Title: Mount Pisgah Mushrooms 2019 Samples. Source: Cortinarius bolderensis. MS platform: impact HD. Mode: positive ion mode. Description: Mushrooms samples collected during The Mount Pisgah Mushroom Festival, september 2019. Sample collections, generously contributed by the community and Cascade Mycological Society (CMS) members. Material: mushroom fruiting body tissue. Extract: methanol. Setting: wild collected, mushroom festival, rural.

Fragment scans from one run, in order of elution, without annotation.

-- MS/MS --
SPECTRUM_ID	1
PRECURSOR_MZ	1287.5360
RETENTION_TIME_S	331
mass|relative abundance
1287.5345|1.000
155.0483|0.156
241.0904|0.043
215.0764|0.040
301.1171|0.038
156.0505|0.032
797.3241|0.031
337.2631|0.028
173.0619|0.026
453.1725|0.025

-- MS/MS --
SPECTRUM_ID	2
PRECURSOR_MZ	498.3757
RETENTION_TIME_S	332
mass|relative abundance
236.1337|1.000
498.3755|0.540
480.3640|0.125
237.1375|0.117
496.3599|0.086
144.0783|0.046
481.3668|0.037
162.0916|0.023
495.3057|0.023

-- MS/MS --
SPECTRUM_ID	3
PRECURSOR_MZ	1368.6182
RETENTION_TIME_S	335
mass|relative abundance
155.0483|1.000
301.1168|0.323
241.0920|0.284
327.1336|0.238
387.1577|0.225
215.0743|0.180
1368.6154|0.174
473.1974|0.128
413.1729|0.109
345.1452|0.099

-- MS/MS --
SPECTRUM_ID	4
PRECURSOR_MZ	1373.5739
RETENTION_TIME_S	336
mass|relative abundance
1373.5729|1.000
155.0480|0.188
301.1170|0.058
156.0504|0.046
327.1358|0.039
387.1595|0.038
241.0895|0.037
797.3342|0.037
539.2069|0.033
711.2817|0.032

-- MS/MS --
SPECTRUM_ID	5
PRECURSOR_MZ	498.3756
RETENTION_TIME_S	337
mass|relative abundance
236.1337|1.000
498.3749|0.601
480.3647|0.136
237.1373|0.121
496.3614|0.089
144.0782|0.049
481.3694|0.041
162.0907|0.022
495.3351|0.022

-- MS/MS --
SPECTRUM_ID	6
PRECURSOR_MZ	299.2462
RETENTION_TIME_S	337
mass|relative abundance
133.0769|1.000
131.0608|0.607
135.0923|0.286
147.0937|0.275
145.0772|0.265
255.1967|0.264
95.0571|0.249
173.1112|0.246
109.0740|0.235
105.0421|0.218

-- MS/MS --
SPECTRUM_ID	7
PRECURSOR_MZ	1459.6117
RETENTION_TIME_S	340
mass|relative abundance
1459.6107|1.000
155.0481|0.153
301.1174|0.045
241.0919|0.037
327.1339|0.032
387.1579|0.030
156.0514|0.028
215.0742|0.026
711.2838|0.021
797.3268|0.020

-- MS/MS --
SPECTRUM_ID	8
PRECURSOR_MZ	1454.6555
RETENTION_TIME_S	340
mass|relative abundance
155.0484|1.000
241.0922|0.348
301.1164|0.331
327.1331|0.252
215.0751|0.222
387.1593|0.188
413.1737|0.146
473.1985|0.128
1454.6519|0.127
156.0516|0.095

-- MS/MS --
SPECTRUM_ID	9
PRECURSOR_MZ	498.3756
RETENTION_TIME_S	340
mass|relative abundance
236.1338|1.000
498.3758|0.605
480.3639|0.121
237.1366|0.112
496.3567|0.070
144.0790|0.044
481.3683|0.038
495.3370|0.022

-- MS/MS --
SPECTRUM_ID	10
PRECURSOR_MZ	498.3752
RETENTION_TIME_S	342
mass|relative abundance
236.1337|1.000
498.3750|0.538
480.3644|0.121
237.1360|0.100
496.3606|0.070
481.3661|0.044
144.0792|0.040
495.3387|0.022

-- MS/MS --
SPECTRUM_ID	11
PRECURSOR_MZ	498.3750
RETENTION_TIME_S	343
mass|relative abundance
236.1336|1.000
498.3752|0.409
237.1369|0.092
480.3654|0.087
484.3957|0.069
144.0791|0.049
496.3585|0.046
481.3680|0.027

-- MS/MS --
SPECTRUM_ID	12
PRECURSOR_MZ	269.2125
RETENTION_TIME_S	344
mass|relative abundance
185.1127|1.000
143.0623|0.634
173.1122|0.558
131.0613|0.516
171.0975|0.324
129.0458|0.290
199.1297|0.284
157.0794|0.244
145.0778|0.241
159.0950|0.232

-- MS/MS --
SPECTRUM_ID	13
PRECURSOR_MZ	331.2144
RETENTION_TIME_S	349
mass|relative abundance
331.2147|1.000
149.1108|0.183
95.0571|0.178
97.0378|0.172
135.0929|0.169
121.0770|0.157
93.0411|0.137
203.0881|0.134
163.1256|0.130
69.0387|0.129

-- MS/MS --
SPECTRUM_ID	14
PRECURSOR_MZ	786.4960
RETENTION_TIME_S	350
mass|relative abundance
352.2399|1.000
786.4962|0.649
337.2639|0.361
370.2501|0.239
353.2434|0.203
450.2187|0.199
754.5649|0.165
783.5103|0.146
772.5743|0.127
294.1350|0.122

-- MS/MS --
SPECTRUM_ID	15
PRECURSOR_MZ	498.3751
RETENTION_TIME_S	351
mass|relative abundance
236.1335|1.000
498.3761|0.630
480.3637|0.149
237.1373|0.112
496.3594|0.082
144.0790|0.059
495.3362|0.051
481.3668|0.038
162.0912|0.023

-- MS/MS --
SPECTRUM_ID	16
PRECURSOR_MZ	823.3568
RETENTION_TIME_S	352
mass|relative abundance
823.3562|1.000
375.1342|0.866
487.1904|0.661
359.1376|0.547
247.0800|0.532
263.0758|0.474
599.2466|0.429
711.3006|0.236
471.1956|0.220
135.0176|0.184

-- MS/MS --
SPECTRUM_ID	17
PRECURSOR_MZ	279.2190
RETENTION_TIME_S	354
mass|relative abundance
81.0395|1.000
95.0572|0.905
67.0220|0.502
109.0749|0.457
93.0411|0.290
107.0580|0.282
79.0240|0.255
105.0429|0.210
123.0930|0.199
119.0587|0.197

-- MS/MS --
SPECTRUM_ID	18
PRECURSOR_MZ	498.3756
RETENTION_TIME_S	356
mass|relative abundance
236.1337|1.000
498.3750|0.634
480.3655|0.121
237.1366|0.120
496.3582|0.085
144.0785|0.045
495.3419|0.042
481.3689|0.039
337.2641|0.023

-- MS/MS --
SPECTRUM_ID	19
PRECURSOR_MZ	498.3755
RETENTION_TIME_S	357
mass|relative abundance
236.1340|1.000
498.3753|0.574
237.1373|0.124
480.3633|0.105
496.3596|0.083
144.0793|0.046
495.3420|0.043
481.3686|0.037
465.2569|0.037
483.2713|0.035

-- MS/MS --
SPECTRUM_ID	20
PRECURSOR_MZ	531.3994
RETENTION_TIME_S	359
mass|relative abundance
445.3233|1.000
531.3991|0.386
446.3270|0.312
347.2468|0.186
250.1755|0.140
447.3306|0.052
348.2509|0.049
249.1680|0.023

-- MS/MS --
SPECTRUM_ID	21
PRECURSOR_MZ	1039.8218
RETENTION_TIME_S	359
mass|relative abundance
531.3995|1.000
532.4030|0.323
445.3240|0.139
533.4057|0.061
446.3276|0.036

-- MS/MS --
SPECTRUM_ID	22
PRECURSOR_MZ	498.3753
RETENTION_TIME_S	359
mass|relative abundance
236.1338|1.000
498.3750|0.668
480.3634|0.132
237.1376|0.119
496.3557|0.111
495.3413|0.085
144.0783|0.056
481.3699|0.053
337.2642|0.022
162.0908|0.021

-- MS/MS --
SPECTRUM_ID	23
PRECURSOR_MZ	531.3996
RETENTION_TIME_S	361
mass|relative abundance
445.3236|1.000
446.3274|0.320
531.3985|0.314
491.3094|0.225
347.2470|0.192
250.1754|0.153
509.3203|0.115
492.3125|0.079
348.2508|0.052
447.3293|0.048

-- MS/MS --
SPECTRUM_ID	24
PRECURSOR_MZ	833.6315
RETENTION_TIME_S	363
mass|relative abundance
379.2744|1.000
113.0334|0.467
380.2785|0.234
95.0210|0.096
830.4375|0.094
225.0958|0.063
831.4417|0.052
207.0833|0.045
381.2812|0.035
114.0377|0.034

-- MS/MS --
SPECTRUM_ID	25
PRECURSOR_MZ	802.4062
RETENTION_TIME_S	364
mass|relative abundance
359.1383|1.000
247.0793|0.901
471.1951|0.546
113.0335|0.524
135.0178|0.327
583.2509|0.218
695.3064|0.139
95.0209|0.105
360.1413|0.083
248.0824|0.051

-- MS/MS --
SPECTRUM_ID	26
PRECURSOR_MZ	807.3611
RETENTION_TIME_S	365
mass|relative abundance
247.0789|1.000
359.1380|0.868
471.1947|0.510
807.3588|0.489
135.0176|0.264
583.2512|0.242
360.1421|0.233
498.3757|0.172
472.1985|0.135
695.3072|0.125

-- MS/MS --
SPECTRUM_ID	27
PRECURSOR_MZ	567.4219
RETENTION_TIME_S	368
mass|relative abundance
565.4426|1.000
567.4216|0.664
565.3750|0.131
173.1112|0.056
147.0929|0.056
191.1595|0.054
253.1780|0.049
123.0917|0.048
133.0762|0.046
231.1593|0.044

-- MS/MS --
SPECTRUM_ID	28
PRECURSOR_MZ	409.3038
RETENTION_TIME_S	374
mass|relative abundance
409.3039|1.000
284.1653|0.876
173.0757|0.605
267.1607|0.537
407.2877|0.328
285.1686|0.295
201.1088|0.279
228.1326|0.238
227.1275|0.228
191.0873|0.220

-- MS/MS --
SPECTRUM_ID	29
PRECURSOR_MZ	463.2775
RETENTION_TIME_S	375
mass|relative abundance
463.2771|1.000
355.2154|0.331
356.2197|0.080
373.2258|0.013
357.2229|0.013
131.0226|0.011

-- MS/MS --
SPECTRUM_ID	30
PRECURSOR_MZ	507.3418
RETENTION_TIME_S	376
mass|relative abundance
507.3427|1.000
505.3293|0.127
463.2721|0.058
191.1584|0.055
505.4064|0.051
135.0926|0.050
149.1109|0.048
373.1897|0.044
357.1969|0.041
283.2500|0.040

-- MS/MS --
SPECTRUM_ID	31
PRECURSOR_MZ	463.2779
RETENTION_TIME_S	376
mass|relative abundance
463.2776|1.000
355.2155|0.368
356.2190|0.090
177.0344|0.017
373.2268|0.014
131.0225|0.014
357.2228|0.008
145.0049|0.008

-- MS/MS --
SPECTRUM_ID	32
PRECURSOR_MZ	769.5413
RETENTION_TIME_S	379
mass|relative abundance
481.2876|1.000
482.2943|0.752
317.2360|0.616
769.5362|0.512
767.5189|0.233
483.2988|0.230
479.2749|0.218
750.5917|0.181
766.5392|0.181
315.2183|0.147

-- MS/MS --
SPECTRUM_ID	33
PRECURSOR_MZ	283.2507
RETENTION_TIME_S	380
mass|relative abundance
69.0370|1.000
95.0564|0.978
97.0727|0.952
109.0738|0.917
81.0405|0.891
135.0923|0.799
149.0723|0.690
119.0605|0.625
143.0609|0.620
102.0652|0.585

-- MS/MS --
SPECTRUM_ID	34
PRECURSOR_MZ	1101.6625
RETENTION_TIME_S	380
mass|relative abundance
1101.6617|1.000
1099.6443|0.359
1098.6440|0.057
699.3966|0.056
955.5695|0.041
827.4861|0.040
553.3376|0.039
571.3114|0.034
1097.6404|0.030
828.4773|0.030

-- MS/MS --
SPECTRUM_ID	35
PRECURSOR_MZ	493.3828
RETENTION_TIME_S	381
mass|relative abundance
493.3820|1.000
236.1336|0.609
355.2151|0.535
337.2630|0.086
356.2202|0.083
315.2201|0.066
480.3662|0.059
109.0743|0.053
339.1843|0.049
491.3658|0.044

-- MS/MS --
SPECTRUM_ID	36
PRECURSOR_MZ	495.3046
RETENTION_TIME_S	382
mass|relative abundance
495.3045|1.000
236.1335|0.503
355.2156|0.252
480.3633|0.072
356.2169|0.062
493.3259|0.047
237.1383|0.039
493.3816|0.038
337.2634|0.033
144.0778|0.021

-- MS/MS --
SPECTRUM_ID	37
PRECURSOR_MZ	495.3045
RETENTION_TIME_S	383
mass|relative abundance
236.1339|1.000
495.3041|0.623
355.2162|0.241
480.3661|0.088
493.3315|0.077
356.2195|0.056
237.1367|0.056
144.0777|0.038
337.2636|0.032
154.9882|0.029

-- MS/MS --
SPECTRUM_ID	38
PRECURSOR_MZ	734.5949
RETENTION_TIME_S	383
mass|relative abundance
734.5948|1.000
732.5791|0.412
472.3586|0.325
498.3753|0.300
474.3751|0.246
236.1336|0.228
470.3438|0.140
473.3631|0.122
480.3638|0.077
499.3794|0.063

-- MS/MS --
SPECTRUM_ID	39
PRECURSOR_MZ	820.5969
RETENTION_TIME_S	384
mass|relative abundance
498.3749|1.000
499.3801|0.292
236.1323|0.125
480.3631|0.094
500.3842|0.072
817.5447|0.062
184.0535|0.061
818.5564|0.049
820.5994|0.044
735.5405|0.040

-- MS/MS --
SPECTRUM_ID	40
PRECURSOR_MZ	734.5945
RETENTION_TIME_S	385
mass|relative abundance
734.5950|1.000
732.5797|0.366
472.3598|0.323
498.3759|0.270
474.3766|0.209
236.1349|0.208
470.3422|0.150
473.3635|0.089
499.3793|0.080
480.3647|0.060

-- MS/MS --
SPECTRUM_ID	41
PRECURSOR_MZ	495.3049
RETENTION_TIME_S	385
mass|relative abundance
236.1340|1.000
495.3046|0.777
355.2151|0.507
480.3647|0.123
237.1375|0.088
356.2217|0.087
493.3244|0.058
337.2663|0.048
144.0791|0.046
359.2103|0.031

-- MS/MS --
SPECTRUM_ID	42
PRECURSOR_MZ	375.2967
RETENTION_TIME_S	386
mass|relative abundance
375.2961|1.000
249.1486|0.703
250.1547|0.653
235.1327|0.571
251.1638|0.407
209.1154|0.358
157.0798|0.341
195.0985|0.263
223.1316|0.218
234.1249|0.155

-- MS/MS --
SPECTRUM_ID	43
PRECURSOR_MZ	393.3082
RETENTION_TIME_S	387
mass|relative abundance
249.1492|1.000
375.2967|0.944
250.1550|0.909
235.1338|0.622
251.1630|0.592
157.0793|0.541
223.1309|0.465
195.0984|0.410
209.1149|0.385
376.2995|0.308

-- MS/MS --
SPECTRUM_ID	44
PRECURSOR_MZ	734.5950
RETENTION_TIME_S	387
mass|relative abundance
734.5950|1.000
732.5793|0.447
472.3594|0.363
498.3751|0.256
236.1342|0.199
474.3748|0.191
470.3423|0.147
499.3787|0.092
473.3612|0.092
480.3636|0.076

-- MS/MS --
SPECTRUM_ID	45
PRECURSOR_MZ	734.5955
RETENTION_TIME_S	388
mass|relative abundance
734.5948|1.000
732.5795|0.448
472.3589|0.332
498.3757|0.257
236.1340|0.206
470.3420|0.193
474.3744|0.142
473.3615|0.099
499.3795|0.080
480.3649|0.072

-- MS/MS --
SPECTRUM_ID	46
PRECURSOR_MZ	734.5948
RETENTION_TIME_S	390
mass|relative abundance
734.5945|1.000
732.5798|0.512
472.3595|0.361
498.3761|0.313
236.1341|0.275
470.3442|0.199
474.3746|0.148
473.3631|0.099
499.3786|0.096
480.3634|0.090

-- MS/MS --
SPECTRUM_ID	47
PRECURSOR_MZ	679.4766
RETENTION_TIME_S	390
mass|relative abundance
679.4758|1.000
353.2209|0.244
349.2262|0.138
354.2254|0.059
677.4521|0.031
677.4858|0.028
350.2307|0.025
676.4448|0.013
259.1524|0.010
591.4197|0.010

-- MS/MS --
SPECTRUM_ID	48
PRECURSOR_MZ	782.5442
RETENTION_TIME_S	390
mass|relative abundance
599.5043|1.000
695.5228|0.537
600.5073|0.351
638.3887|0.301
696.5278|0.231
184.0531|0.181
337.2638|0.159
639.3945|0.144
782.5372|0.141
779.5365|0.125

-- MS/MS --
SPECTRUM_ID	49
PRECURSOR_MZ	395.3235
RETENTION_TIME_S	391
mass|relative abundance
375.2971|1.000
157.0800|0.771
249.1473|0.583
251.1649|0.523
250.1570|0.425
211.1305|0.424
183.0965|0.314
197.1145|0.285
253.1794|0.285
235.1322|0.272

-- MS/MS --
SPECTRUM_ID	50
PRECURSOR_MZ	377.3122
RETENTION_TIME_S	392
mass|relative abundance
157.0792|1.000
377.3118|0.560
159.0955|0.455
375.2958|0.208
158.0827|0.126
249.1485|0.112
251.1638|0.095
149.1097|0.092
171.0967|0.086
250.1576|0.075

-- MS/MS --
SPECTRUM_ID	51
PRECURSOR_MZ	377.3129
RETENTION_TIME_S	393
mass|relative abundance
157.0793|1.000
377.3122|0.754
159.0953|0.523
158.0832|0.152
375.2960|0.151
249.1478|0.148
149.1106|0.097
171.0959|0.091
251.1637|0.089
237.1478|0.081

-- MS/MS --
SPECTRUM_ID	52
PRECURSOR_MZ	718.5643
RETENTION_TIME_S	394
mass|relative abundance
364.2761|1.000
456.3267|0.925
194.0834|0.462
718.5660|0.434
158.0588|0.290
458.3400|0.267
457.3314|0.261
365.2788|0.238
321.1554|0.157
599.4982|0.138

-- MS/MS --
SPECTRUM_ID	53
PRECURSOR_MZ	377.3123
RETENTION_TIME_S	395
mass|relative abundance
157.0795|1.000
377.3117|0.520
159.0956|0.470
158.0821|0.133
251.1617|0.112
149.1098|0.082
107.0586|0.082
142.0552|0.081
171.0960|0.078
197.1141|0.064

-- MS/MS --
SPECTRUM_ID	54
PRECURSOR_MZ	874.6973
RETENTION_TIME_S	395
mass|relative abundance
184.0535|1.000
377.3123|0.810
451.3143|0.809
378.3163|0.302
871.5888|0.191
445.3228|0.157
872.5779|0.132
395.3276|0.114
447.3689|0.106
562.4799|0.102

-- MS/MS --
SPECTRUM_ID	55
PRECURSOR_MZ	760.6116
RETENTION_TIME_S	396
mass|relative abundance
760.6111|1.000
498.3751|0.495
499.3797|0.156
236.1339|0.139
480.3645|0.094
758.5956|0.053
670.5111|0.043
500.3841|0.038
481.3684|0.032
671.5214|0.032

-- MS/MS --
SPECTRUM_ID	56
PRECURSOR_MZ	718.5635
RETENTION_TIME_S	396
mass|relative abundance
364.2761|1.000
456.3263|0.797
718.5638|0.535
194.0828|0.507
158.0594|0.417
599.5024|0.346
621.4848|0.304
457.3295|0.293
458.3419|0.276
365.2780|0.234

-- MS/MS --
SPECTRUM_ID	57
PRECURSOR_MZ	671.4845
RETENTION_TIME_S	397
mass|relative abundance
671.4866|1.000
669.4678|0.189
335.2100|0.144
668.4620|0.125
653.4766|0.107
317.2001|0.086
269.2120|0.069
391.2383|0.056
337.2669|0.040
654.4741|0.035

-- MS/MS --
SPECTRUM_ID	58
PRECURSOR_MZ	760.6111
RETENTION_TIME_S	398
mass|relative abundance
760.6111|1.000
498.3757|0.511
499.3794|0.177
236.1337|0.144
480.3636|0.099
670.5104|0.082
758.5927|0.074
671.5226|0.047
757.5786|0.045
500.3842|0.043

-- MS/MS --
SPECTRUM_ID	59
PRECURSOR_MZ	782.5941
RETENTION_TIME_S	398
mass|relative abundance
695.5234|1.000
782.5930|0.646
696.5263|0.484
599.5004|0.214
708.5555|0.166
697.5321|0.122
600.5067|0.094
415.2773|0.088
709.5585|0.078
699.4856|0.075

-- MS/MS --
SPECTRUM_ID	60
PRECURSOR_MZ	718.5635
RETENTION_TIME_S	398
mass|relative abundance
364.2764|1.000
456.3280|0.731
194.0837|0.514
718.5612|0.424
158.0595|0.411
458.3410|0.305
457.3301|0.253
365.2788|0.228
599.5029|0.218
621.4849|0.195

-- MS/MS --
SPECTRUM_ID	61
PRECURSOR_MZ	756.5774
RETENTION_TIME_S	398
mass|relative abundance
498.3760|1.000
669.5073|0.394
236.1337|0.263
756.5780|0.248
499.3809|0.229
670.5110|0.206
480.3660|0.195
599.5029|0.133
753.6103|0.095
671.5195|0.090

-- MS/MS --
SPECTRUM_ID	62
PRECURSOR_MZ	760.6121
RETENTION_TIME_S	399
mass|relative abundance
760.6117|1.000
498.3756|0.534
499.3798|0.153
236.1338|0.136
480.3651|0.101
758.5931|0.061
670.5099|0.036
481.3673|0.033
500.3847|0.030
757.5796|0.025

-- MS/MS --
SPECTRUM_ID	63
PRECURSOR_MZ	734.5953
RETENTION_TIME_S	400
mass|relative abundance
734.5948|1.000
472.3592|0.365
498.3747|0.160
473.3618|0.115
236.1341|0.114
732.5786|0.062
474.3710|0.056
480.3646|0.056
454.3480|0.048
499.3797|0.047

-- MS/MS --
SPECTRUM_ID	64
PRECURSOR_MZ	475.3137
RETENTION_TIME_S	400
mass|relative abundance
321.1729|1.000
339.1833|0.391
322.1747|0.201
461.1962|0.082
340.1834|0.078
132.0777|0.062
337.2638|0.062
473.3574|0.060
236.1306|0.054
473.4027|0.052

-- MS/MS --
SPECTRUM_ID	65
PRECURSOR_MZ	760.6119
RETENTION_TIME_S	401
mass|relative abundance
760.6113|1.000
498.3758|0.490
499.3795|0.148
236.1339|0.116
480.3640|0.096
758.5945|0.049
670.5116|0.035
573.4861|0.035
500.3838|0.031
599.5007|0.028

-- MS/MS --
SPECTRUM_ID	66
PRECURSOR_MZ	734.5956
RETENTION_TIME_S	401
mass|relative abundance
734.5944|1.000
472.3590|0.338
498.3751|0.149
236.1339|0.146
473.3617|0.099
474.3723|0.059
732.5787|0.055
454.3476|0.051
480.3627|0.047
499.3792|0.043

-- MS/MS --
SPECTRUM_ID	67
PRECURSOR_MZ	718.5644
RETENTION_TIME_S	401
mass|relative abundance
364.2753|1.000
456.3268|0.869
194.0838|0.575
718.5627|0.474
158.0591|0.346
458.3403|0.256
457.3292|0.230
365.2782|0.224
621.4864|0.223
599.5034|0.199

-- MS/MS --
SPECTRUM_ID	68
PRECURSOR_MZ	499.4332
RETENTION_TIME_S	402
mass|relative abundance
236.1336|1.000
480.3632|0.126
237.1368|0.098
481.3649|0.047
496.3549|0.041
497.3554|0.031
162.0900|0.029
144.0782|0.026

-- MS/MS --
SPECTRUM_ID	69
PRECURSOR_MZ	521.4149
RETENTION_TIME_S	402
mass|relative abundance
184.0538|1.000
433.2853|0.697
337.2671|0.300
276.2535|0.290
519.3817|0.232
434.2875|0.126
104.0788|0.122
417.2872|0.118
502.3240|0.090
431.2787|0.084

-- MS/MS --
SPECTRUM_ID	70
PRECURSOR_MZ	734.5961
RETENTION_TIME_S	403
mass|relative abundance
734.5945|1.000
472.3591|0.359
498.3752|0.165
236.1333|0.128
473.3632|0.107
480.3630|0.054
474.3715|0.051
732.5787|0.049
499.3798|0.047
454.3473|0.046

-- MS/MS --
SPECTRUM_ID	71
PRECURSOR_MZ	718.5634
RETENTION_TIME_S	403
mass|relative abundance
364.2759|1.000
456.3269|0.764
194.0832|0.470
718.5638|0.465
158.0591|0.303
365.2790|0.257
599.5044|0.204
458.3411|0.195
457.3291|0.182
621.4838|0.180

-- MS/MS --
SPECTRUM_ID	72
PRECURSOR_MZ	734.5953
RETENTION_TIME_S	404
mass|relative abundance
734.5945|1.000
472.3587|0.385
498.3758|0.166
236.1339|0.154
473.3626|0.122
454.3482|0.058
474.3720|0.054
499.3813|0.048
480.3641|0.045
732.5772|0.041

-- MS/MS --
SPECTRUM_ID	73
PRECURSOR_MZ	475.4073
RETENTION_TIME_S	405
mass|relative abundance
475.4069|1.000
473.3926|0.995
361.1830|0.755
305.1184|0.520
362.1859|0.261
417.2498|0.157
249.0521|0.154
236.1354|0.118
337.2673|0.087
119.0606|0.062

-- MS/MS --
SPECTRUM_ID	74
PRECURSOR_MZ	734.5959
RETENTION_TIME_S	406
mass|relative abundance
734.5957|1.000
472.3594|0.374
498.3758|0.153
236.1336|0.146
473.3632|0.114
454.3473|0.055
499.3794|0.049
480.3630|0.049
474.3718|0.049
732.5778|0.040

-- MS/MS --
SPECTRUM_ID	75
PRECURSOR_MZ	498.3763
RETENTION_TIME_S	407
mass|relative abundance
495.2967|1.000
236.1337|0.981
498.3755|0.601
496.2989|0.461
237.1366|0.133
480.3633|0.128
496.3591|0.063
144.0796|0.054
481.3654|0.038
162.0908|0.027

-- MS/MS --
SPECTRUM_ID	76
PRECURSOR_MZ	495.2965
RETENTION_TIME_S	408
mass|relative abundance
236.1335|1.000
495.2955|0.365
480.3658|0.122
237.1373|0.092
337.2654|0.083
154.9901|0.050
481.3698|0.027
162.0915|0.026
144.0780|0.024
493.3552|0.023

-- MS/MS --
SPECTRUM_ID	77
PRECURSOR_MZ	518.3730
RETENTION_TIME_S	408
mass|relative abundance
184.0541|1.000
433.2859|0.801
361.1829|0.630
434.2935|0.182
431.2665|0.172
417.2442|0.168
481.3257|0.158
362.1910|0.155
417.2915|0.153
418.2531|0.106

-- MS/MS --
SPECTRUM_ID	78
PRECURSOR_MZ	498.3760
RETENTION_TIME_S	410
mass|relative abundance
236.1338|1.000
498.3749|0.630
480.3639|0.120
237.1371|0.120
496.3612|0.061
481.3685|0.058
144.0791|0.046
337.2648|0.043
154.9874|0.020

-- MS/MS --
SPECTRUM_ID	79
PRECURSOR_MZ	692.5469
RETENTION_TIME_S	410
mass|relative abundance
364.2759|1.000
194.0839|0.882
338.2599|0.785
692.5464|0.753
430.3105|0.748
158.0596|0.499
456.3272|0.472
365.2801|0.329
269.2134|0.285
176.0712|0.254

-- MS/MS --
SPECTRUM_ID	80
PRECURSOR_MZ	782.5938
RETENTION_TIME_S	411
mass|relative abundance
695.5234|1.000
782.5919|0.670
696.5286|0.425
599.5027|0.154
708.5569|0.143
697.5343|0.118
709.5560|0.082
600.5086|0.069
779.5687|0.050
415.2716|0.047

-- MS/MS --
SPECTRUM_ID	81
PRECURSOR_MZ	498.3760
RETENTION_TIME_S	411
mass|relative abundance
236.1339|1.000
498.3758|0.514
237.1368|0.129
480.3649|0.125
496.3582|0.069
481.3666|0.049
337.2648|0.045
495.3393|0.042
144.0794|0.027

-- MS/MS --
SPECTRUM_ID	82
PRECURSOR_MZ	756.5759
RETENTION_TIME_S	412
mass|relative abundance
498.3750|1.000
669.5063|0.232
499.3797|0.219
236.1339|0.204
480.3648|0.190
756.5781|0.136
670.5114|0.104
184.0540|0.062
599.5031|0.060
682.5413|0.041

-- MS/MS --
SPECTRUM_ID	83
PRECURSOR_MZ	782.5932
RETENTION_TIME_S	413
mass|relative abundance
695.5233|1.000
782.5933|0.584
696.5265|0.440
708.5536|0.193
599.5016|0.165
697.5314|0.106
779.5383|0.080
732.5818|0.080
415.2757|0.078
600.5090|0.061

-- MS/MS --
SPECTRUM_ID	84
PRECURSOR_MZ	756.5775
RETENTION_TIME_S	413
mass|relative abundance
498.3755|1.000
236.1343|0.228
499.3795|0.204
669.5076|0.197
480.3642|0.174
756.5775|0.132
670.5128|0.085
184.0531|0.081
599.5042|0.067
481.3678|0.044

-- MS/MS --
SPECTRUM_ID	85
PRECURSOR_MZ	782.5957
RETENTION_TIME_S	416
mass|relative abundance
695.5237|1.000
782.5936|0.610
696.5273|0.455
708.5520|0.150
732.5837|0.130
697.5299|0.118
599.5038|0.096
750.5878|0.073
709.5580|0.063
415.2767|0.061

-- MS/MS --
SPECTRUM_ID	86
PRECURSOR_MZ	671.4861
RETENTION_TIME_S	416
mass|relative abundance
671.4869|1.000
335.2091|0.163
669.4687|0.062
391.2397|0.042
269.2116|0.038
336.2134|0.032
668.4869|0.027
399.3942|0.020
337.2603|0.019
425.2244|0.017

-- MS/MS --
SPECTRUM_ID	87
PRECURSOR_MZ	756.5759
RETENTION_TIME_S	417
mass|relative abundance
498.3754|1.000
669.5082|0.239
236.1342|0.211
499.3785|0.208
480.3642|0.169
756.5762|0.162
670.5104|0.096
184.0535|0.080
599.5026|0.044
481.3666|0.041

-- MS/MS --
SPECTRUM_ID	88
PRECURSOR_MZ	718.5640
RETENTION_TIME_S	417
mass|relative abundance
364.2762|1.000
456.3268|0.824
194.0836|0.566
575.5015|0.428
718.5632|0.425
158.0592|0.404
365.2791|0.268
457.3300|0.259
576.5053|0.190
438.3176|0.151

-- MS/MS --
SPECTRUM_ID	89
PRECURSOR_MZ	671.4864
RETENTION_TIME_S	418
mass|relative abundance
671.4867|1.000
335.2090|0.120
669.4689|0.046
391.2391|0.042
336.2145|0.033
337.2644|0.028
267.1974|0.021
269.2126|0.018
668.4709|0.012
392.2408|0.011

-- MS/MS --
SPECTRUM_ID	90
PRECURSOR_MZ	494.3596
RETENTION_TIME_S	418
mass|relative abundance
494.3589|1.000
236.1337|0.469
424.2794|0.125
337.2633|0.067
476.3488|0.066
491.4031|0.058
216.0853|0.056
480.3573|0.052
369.2178|0.045
370.2244|0.038

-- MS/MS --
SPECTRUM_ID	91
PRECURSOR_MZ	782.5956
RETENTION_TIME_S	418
mass|relative abundance
695.5224|1.000
782.5919|0.861
696.5259|0.487
132.0775|0.208
708.5530|0.176
732.5821|0.159
697.5294|0.125
779.5562|0.117
750.5903|0.088
599.4974|0.085

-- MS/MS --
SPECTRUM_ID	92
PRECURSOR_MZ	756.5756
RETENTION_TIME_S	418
mass|relative abundance
498.3755|1.000
236.1336|0.226
669.5090|0.213
499.3796|0.212
480.3634|0.193
756.5767|0.143
184.0536|0.093
670.5139|0.088
599.5035|0.054
481.3681|0.044

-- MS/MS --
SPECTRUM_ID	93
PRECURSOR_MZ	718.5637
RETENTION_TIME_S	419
mass|relative abundance
364.2758|1.000
456.3272|0.802
194.0838|0.510
718.5623|0.439
158.0596|0.392
575.5024|0.359
365.2787|0.240
457.3305|0.225
576.5046|0.143
148.0736|0.134

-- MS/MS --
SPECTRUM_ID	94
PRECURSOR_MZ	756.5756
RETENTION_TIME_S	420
mass|relative abundance
498.3758|1.000
669.5082|0.280
236.1334|0.235
499.3796|0.233
756.5756|0.191
480.3659|0.190
670.5097|0.121
184.0541|0.100
599.5024|0.051
481.3686|0.044

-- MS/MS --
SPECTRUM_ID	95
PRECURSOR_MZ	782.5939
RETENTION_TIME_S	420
mass|relative abundance
695.5237|1.000
782.5919|0.753
696.5275|0.450
697.5294|0.131
708.5564|0.117
599.5001|0.094
732.5808|0.082
709.5546|0.067
415.2744|0.064
733.5776|0.055

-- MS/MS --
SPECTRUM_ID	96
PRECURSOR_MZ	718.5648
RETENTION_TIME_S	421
mass|relative abundance
364.2766|1.000
456.3274|0.832
194.0842|0.568
718.5642|0.440
158.0597|0.379
575.5016|0.365
365.2791|0.297
457.3308|0.255
438.3162|0.173
176.0720|0.164

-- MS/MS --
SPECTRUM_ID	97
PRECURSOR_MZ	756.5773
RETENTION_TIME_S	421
mass|relative abundance
498.3762|1.000
669.5078|0.353
756.5780|0.236
236.1333|0.227
499.3795|0.217
480.3656|0.191
670.5110|0.169
184.0541|0.082
682.5403|0.060
599.5038|0.046

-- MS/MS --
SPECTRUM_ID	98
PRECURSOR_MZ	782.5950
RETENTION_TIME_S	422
mass|relative abundance
695.5239|1.000
782.5926|0.648
696.5289|0.436
708.5557|0.140
697.5349|0.108
732.5818|0.063
709.5610|0.063
599.5011|0.051
779.5578|0.045
733.5792|0.039

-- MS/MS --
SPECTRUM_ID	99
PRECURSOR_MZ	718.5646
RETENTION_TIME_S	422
mass|relative abundance
364.2768|1.000
456.3274|0.817
194.0838|0.543
158.0596|0.423
718.5644|0.408
575.5027|0.296
365.2796|0.290
457.3307|0.226
438.3162|0.200
337.2647|0.143

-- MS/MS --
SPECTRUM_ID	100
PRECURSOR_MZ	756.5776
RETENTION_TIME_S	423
mass|relative abundance
498.3762|1.000
669.5084|0.379
756.5787|0.271
236.1340|0.207
499.3794|0.205
670.5125|0.188
480.3654|0.173
184.0538|0.068
682.5409|0.063
671.5159|0.050
